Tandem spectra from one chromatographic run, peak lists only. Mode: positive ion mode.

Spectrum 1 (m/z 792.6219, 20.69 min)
184.0736 [100] 651.5364 [64] 607.5574 [20] 733.5145 [11] 262.2538 [6]
264.2687 [5]

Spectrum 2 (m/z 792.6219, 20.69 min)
734.6961 [100] 651.6453 [90] 607.6583 [43] 733.6769 [19] 606.7036 [7]
605.6792 [5] 184.0592 [5]

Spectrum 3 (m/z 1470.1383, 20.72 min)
735.6588 [100] 734.6650 [67] 736.6508 [52] 749.6667 [11] 748.6692 [9]
750.7156 [7] 918.8344 [6] 1411.2777 [6]

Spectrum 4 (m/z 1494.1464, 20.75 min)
760.6479 [100] 734.6404 [94] 774.6935 [14] 748.6912 [13] 917.6711 [7]
943.6902 [6] 1435.2128 [4]

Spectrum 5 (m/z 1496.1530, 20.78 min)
761.6815 [100] 735.6992 [85] 760.7015 [70] 734.6729 [69] 762.7288 [54]
736.7120 [53] 775.7528 [19] 749.7487 [16] 1437.3557 [14] 774.7197 [12]
748.7653 [11] 776.7659 [7] 945.8480 [6] 918.9006 [6] 750.7676 [5]
1436.4718 [5] 944.8838 [4] 917.8599 [4]

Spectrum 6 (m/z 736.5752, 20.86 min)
184.0735 [100] 185.0771 [27] 186.0778 [11]

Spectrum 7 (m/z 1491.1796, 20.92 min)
760.6604 [100] 761.6796 [95] 944.7327 [94] 943.7129 [80] 732.6658 [75]
731.7239 [63] 774.6617 [13] 730.9643 [13] 775.7026 [10] 706.7389 [9]
1433.3984 [7] 746.7572 [7] 762.6846 [6] 786.7252 [4]

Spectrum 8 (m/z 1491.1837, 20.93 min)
760.6575 [100] 943.7394 [84] 731.6970 [61] 730.6956 [21] 761.6588 [17]
774.6780 [12] 745.8008 [5] 942.7445 [4]

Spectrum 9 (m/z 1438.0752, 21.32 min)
578.5815 [100] 720.7684 [52] 577.6905 [50] 719.6428 [50] 718.6469 [31]
732.7872 [16] 579.5659 [11] 1420.8812 [5]

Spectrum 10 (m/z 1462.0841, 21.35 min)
603.6501 [100] 577.6802 [87] 744.5459 [58] 718.6610 [30] 718.0333 [19]
1321.1521 [8]

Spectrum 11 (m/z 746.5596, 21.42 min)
605.5421 [100] 184.0735 [38] 604.5389 [11] 603.5349 [8]

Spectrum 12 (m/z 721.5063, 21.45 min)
580.6321 [100] 184.0256 [99] 578.6823 [28] 579.6941 [20] 185.0115 [17]
581.4042 [4]

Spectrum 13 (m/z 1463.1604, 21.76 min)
720.6993 [100] 744.7007 [70] 758.6589 [15] 719.8864 [11] 734.7070 [10]
927.7087 [9] 718.6788 [8] 745.6984 [8] 746.6852 [7] 1405.3499 [5]
903.7458 [5]

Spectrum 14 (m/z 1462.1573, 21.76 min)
744.6824 [100] 718.6624 [99] 758.7572 [14] 732.7190 [11] 901.6862 [8]
927.8170 [7] 742.6984 [6] 1403.2424 [5]

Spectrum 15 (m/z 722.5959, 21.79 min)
184.0735 [100] 185.0771 [25] 186.0779 [11]

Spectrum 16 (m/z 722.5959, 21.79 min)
184.0574 [100] 185.0476 [30] 186.0265 [11]

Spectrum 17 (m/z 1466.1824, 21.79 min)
720.6826 [100] 746.7141 [95] 721.7074 [36] 745.7579 [24] 722.7064 [17]
744.7333 [15] 760.7407 [14] 734.7335 [13] 929.7926 [10] 903.7108 [8]
1407.3813 [7] 759.7435 [6] 735.7245 [5]

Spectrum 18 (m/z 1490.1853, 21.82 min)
746.7294 [100] 744.7036 [73] 720.7141 [48] 770.6633 [42] 745.7434 [25]
758.7456 [13] 760.7041 [11] 1431.4269 [9] 927.6924 [8] 734.7964 [7]
784.8202 [7] 929.7853 [5] 720.1000 [5] 953.7208 [4]

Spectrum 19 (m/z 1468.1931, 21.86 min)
747.7242 [100] 721.7056 [90] 746.7477 [59] 720.6901 [56] 748.7521 [50]
722.7204 [49] 735.8051 [16] 761.7763 [15] 734.7532 [12] 760.7969 [11]
762.7830 [9] 930.9332 [9] 1409.4453 [7] 904.8561 [7] 736.7742 [7]
931.8445 [6] 1408.6891 [6] 930.0775 [5] 745.9177 [4] 903.7465 [4]
905.8387 [4]

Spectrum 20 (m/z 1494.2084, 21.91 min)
747.7119 [100] 746.6814 [59] 748.7604 [42] 761.7148 [15] 760.7341 [10]
762.6912 [9] 930.7394 [8] 1435.3612 [5] 931.7836 [5]

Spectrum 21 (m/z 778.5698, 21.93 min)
390.3499 [100] 389.3594 [36] 393.3606 [27] 392.3146 [23] 760.6566 [17]
394.3615 [11] 386.3470 [10] 385.3384 [6] 387.3456 [5]

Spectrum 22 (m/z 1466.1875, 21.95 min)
746.6927 [100] 720.6584 [90] 734.7300 [14] 760.7023 [13] 903.7577 [8]
1407.2340 [7] 929.8610 [7] 721.4779 [6]

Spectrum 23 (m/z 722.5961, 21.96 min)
184.0737 [100] 185.0772 [27] 186.0780 [11]

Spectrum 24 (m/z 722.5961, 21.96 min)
184.0471 [100] 185.0435 [31] 185.9914 [13]

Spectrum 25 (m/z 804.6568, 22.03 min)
390.3249 [100] 415.4301 [46] 605.7416 [44] 746.7260 [41] 619.6479 [24]
663.6979 [13] 786.6210 [11]

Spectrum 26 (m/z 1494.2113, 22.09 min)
747.7247 [100] 746.7037 [61] 748.7246 [56] 761.6842 [16] 762.7353 [13]
760.7703 [9] 1435.1851 [7] 930.8190 [5] 931.7616 [4]

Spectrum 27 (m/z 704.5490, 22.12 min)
365.3001 [100] 364.2893 [64] 366.2820 [60] 686.5923 [30] 340.3347 [25]
341.3547 [19] 339.3016 [15] 391.3182 [8] 392.3211 [6] 563.6833 [5]

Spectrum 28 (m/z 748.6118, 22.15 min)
184.0244 [100] 185.0066 [27] 186.0338 [11]

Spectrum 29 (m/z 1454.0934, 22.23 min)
734.8367 [100] 749.6624 [11] 702.8091 [6]

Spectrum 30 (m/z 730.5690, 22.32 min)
589.6486 [100] 391.3806 [21] 390.3806 [13] 392.3550 [13] 712.6879 [5]
590.3710 [5] 340.3725 [5]

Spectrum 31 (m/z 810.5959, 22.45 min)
146.9819 [100] 627.5331 [73] 605.5507 [50] 184.0734 [20] 751.5259 [16]
467.2536 [6] 810.5996 [5]

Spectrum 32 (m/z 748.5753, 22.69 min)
607.6539 [100] 606.8275 [18] 605.7067 [11]

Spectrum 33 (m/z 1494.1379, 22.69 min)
606.6339 [100] 747.5771 [64] 605.6880 [63] 607.6635 [53] 748.7361 [29]
746.5062 [25] 749.4937 [19] 944.0662 [13] 760.7182 [11] 745.0059 [5]
608.3872 [5]

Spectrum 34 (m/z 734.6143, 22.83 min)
593.6555 [100] 555.5234 [53] 537.6231 [21] 184.0813 [9] 313.3286 [4]

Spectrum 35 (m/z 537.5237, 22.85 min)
281.2733 [100] 225.2234 [43] 297.3258 [33] 263.2777 [24] 155.1059 [20]
141.1672 [19] 239.2784 [17] 169.0685 [13] 113.1305 [12] 99.1196 [11]
257.3125 [8] 126.9765 [8] 123.1604 [7] 183.1509 [7] 282.2469 [4]

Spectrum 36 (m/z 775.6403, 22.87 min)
184.0815 [100] 634.7299 [74] 632.7436 [17] 633.7253 [14] 185.0426 [11]
717.6546 [11] 733.7228 [9] 677.7089 [7] 650.7976 [5] 651.7640 [5]
186.0260 [5] 564.6927 [5]

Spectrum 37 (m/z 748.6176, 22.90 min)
184.0448 [100] 607.6593 [94] 537.6077 [17] 606.7258 [14] 605.6612 [9]
184.9245 [8] 555.5761 [6] 313.3046 [6]

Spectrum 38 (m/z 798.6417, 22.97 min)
657.6597 [100] 184.0604 [72] 532.4612 [5] 739.6498 [5] 738.6516 [4]

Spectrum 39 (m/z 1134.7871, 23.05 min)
630.8811 [100] 1116.9132 [97] 1106.0283 [74] 589.8465 [62] 772.6876 [59]
692.4589 [59] 852.7590 [54] 555.8736 [53] 712.9572 [49] 605.8965 [47]
492.4194 [46] 1098.0027 [44] 1075.8671 [42] 760.2665 [41] 606.8030 [41]
971.2098 [40] 972.6984 [40] 494.5151 [40] 496.2731 [39] 1032.6113 [37]
703.7668 [35] 607.8311 [34]

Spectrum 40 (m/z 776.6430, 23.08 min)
184.0743 [100] 185.0602 [22] 733.6646 [13] 186.0430 [5]

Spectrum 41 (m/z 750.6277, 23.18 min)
184.0511 [100] 185.0233 [29] 186.0027 [12]

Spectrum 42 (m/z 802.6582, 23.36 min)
184.0598 [100] 185.0403 [20] 759.6224 [19] 186.0311 [4] 802.6509 [4]

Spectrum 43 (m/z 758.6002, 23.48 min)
617.6737 [100] 365.3330 [30] 364.3283 [23] 366.3151 [15] 394.3916 [14]
740.6962 [11] 395.3914 [9] 393.3904 [9] 391.3594 [7] 392.3496 [6]
390.3204 [5]

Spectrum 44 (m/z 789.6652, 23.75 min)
184.1010 [100] 185.0763 [17] 771.7761 [9] 604.6151 [5]

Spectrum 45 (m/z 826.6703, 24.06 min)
766.7362 [100] 767.6837 [33] 685.7251 [18] 184.0481 [17] 765.7787 [10]

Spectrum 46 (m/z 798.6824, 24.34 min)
184.0735 [100] 739.5643 [34] 264.2688 [29] 593.5858 [21] 146.9822 [18]
747.5127 [15] 207.9987 [8] 488.2829 [7] 615.5702 [6] 179.9832 [6]
179.9719 [4] 252.2652 [4]

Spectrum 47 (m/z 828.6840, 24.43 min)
184.0247 [100] 687.7232 [33] 575.4760 [6] 686.7960 [6] 744.7613 [5]
643.6121 [4]

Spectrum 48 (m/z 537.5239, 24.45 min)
281.2346 [100] 225.1364 [44] 297.2756 [44] 263.2516 [35] 155.1006 [32]
141.1162 [20] 127.0767 [18] 169.1134 [17] 239.2333 [17] 183.1525 [12]
113.0765 [11] 99.0423 [11] 123.0433 [11] 257.2423 [10] 151.1061 [6]
137.1290 [6] 280.1859 [6] 282.0930 [5]

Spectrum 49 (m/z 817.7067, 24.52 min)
184.0380 [100] 185.0325 [17] 798.7960 [15] 799.7836 [10]

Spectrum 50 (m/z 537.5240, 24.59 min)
281.2807 [100] 225.2670 [39] 297.3525 [38] 263.3060 [29] 141.0839 [25]
155.0818 [21] 169.2081 [12] 127.1569 [11] 183.1712 [9] 99.0511 [9]
123.1317 [5] 137.1153 [4]

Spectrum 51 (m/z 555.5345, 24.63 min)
268.3014 [100] 269.3030 [80] 538.3791 [49] 510.3478 [29] 281.8717 [24]
202.8025 [23] 219.9601 [22] 363.3792 [20] 119.8896 [19] 286.1521 [19]

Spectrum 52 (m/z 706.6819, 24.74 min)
580.4815 [100] 648.6903 [76] 630.7769 [73] 579.5114 [42] 688.6492 [18]
646.7104 [15] 454.3443 [12] 453.3382 [9] 565.7366 [9] 581.8135 [9]
414.4810 [8] 690.0754 [8] 327.2484 [6] 632.8486 [6] 283.2454 [5]
577.1667 [5]

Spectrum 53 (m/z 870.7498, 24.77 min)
184.0736 [100] 264.2691 [23]

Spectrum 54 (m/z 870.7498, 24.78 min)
794.7529 [100] 812.7841 [43] 870.7383 [38] 632.7418 [16] 650.6649 [10]
812.0148 [10]

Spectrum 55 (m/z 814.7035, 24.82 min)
184.0736 [100] 265.2721 [44] 264.2687 [37] 796.5886 [19] 797.5761 [14]
266.2747 [10] 253.2682 [8] 266.9299 [7] 629.5442 [7] 203.2295 [6]
271.1406 [6] 174.2166 [6] 543.6540 [6] 426.0099 [6] 263.0145 [6]
119.1605 [6] 135.9716 [6] 171.0397 [5] 232.9859 [5] 102.0502 [5]

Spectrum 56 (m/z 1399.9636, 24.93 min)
851.5404 [100] 824.7283 [85] 1382.1188 [67] 1340.9412 [63] 849.3981 [52]
822.6221 [52] 1346.5979 [45] 578.6219 [44] 1384.0240 [41] 1369.1483 [35]
865.7584 [34] 547.6970 [33] 852.5969 [32] 1391.0571 [31] 1283.9019 [30]
568.3080 [28] 576.7274 [27] 825.5250 [25] 848.7523 [23] 548.5181 [21]
1280.5988 [19] 806.8822 [19]

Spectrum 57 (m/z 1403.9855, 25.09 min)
1374.1405 [100] 808.6844 [90] 1346.0432 [68] 1375.0062 [61] 837.5492 [53]
855.6257 [51] 716.7828 [50] 909.6228 [36] 857.7045 [35] 989.6229 [23]

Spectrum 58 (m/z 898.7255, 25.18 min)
184.0163 [100] 634.6430 [4]

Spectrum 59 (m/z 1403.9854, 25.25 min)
1386.1118 [100] 827.3501 [85] 1389.2203 [68] 724.5706 [54] 1374.9827 [48]
831.9094 [27]

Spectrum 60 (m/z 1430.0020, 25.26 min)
855.7061 [100] 1411.6417 [95] 837.7041 [93] 883.7434 [86] 853.6124 [57]
1202.0643 [44] 577.7599 [42] 1412.9916 [24] 854.7823 [22] 757.6257 [20]
1371.5024 [20] 836.6448 [18] 800.7892 [13]

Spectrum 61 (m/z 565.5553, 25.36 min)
309.2311 [100] 297.2955 [54] 253.2228 [48] 291.3256 [45] 169.2171 [28]
183.1455 [25] 141.0737 [24] 155.1245 [22] 127.1301 [22] 239.2384 [15]
113.0959 [14] 211.1898 [12] 257.2366 [12] 281.2477 [9] 137.1110 [8]
151.1811 [8] 123.1134 [8] 207.2661 [5]

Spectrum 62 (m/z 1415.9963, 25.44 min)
849.6399 [100] 824.6262 [37] 929.4419 [34] 1353.2227 [32] 823.6418 [30]
865.7568 [30] 1077.5742 [29] 867.7688 [27] 1137.8010 [26] 1407.7074 [23]
877.2529 [22] 853.5485 [21] 840.7640 [20] 1362.8907 [20] 822.4225 [20]
851.3895 [17] 1084.5563 [15] 826.8871 [5] 812.7845 [5] 880.3765 [5]

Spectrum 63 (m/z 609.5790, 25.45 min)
591.7026 [100] 590.7794 [32] 268.3094 [25] 269.3133 [14] 367.4457 [9]
592.3043 [6] 267.2287 [5] 339.3120 [5]

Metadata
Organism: Homo sapiens
Mass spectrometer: LTQ Orbitrap Velos
Study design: Lipidomics of human cell lines to see how Zika virus infection changes host lipids, especially sphingolipids. Huh7 cells were mock or Zika infected for 24 and 48 h, HEK293T cells expressed ZIKV NS4B versus empty vector, and Huh7 cells were treated with sphingolipid synthesis inhibitors versus vehicle.
Genotype: empty vector control
Strain: HEK293T cell line
Method: positive ion mode lipidomics, LC-MS/MS
Material: cultured cells (lipid extract)
Data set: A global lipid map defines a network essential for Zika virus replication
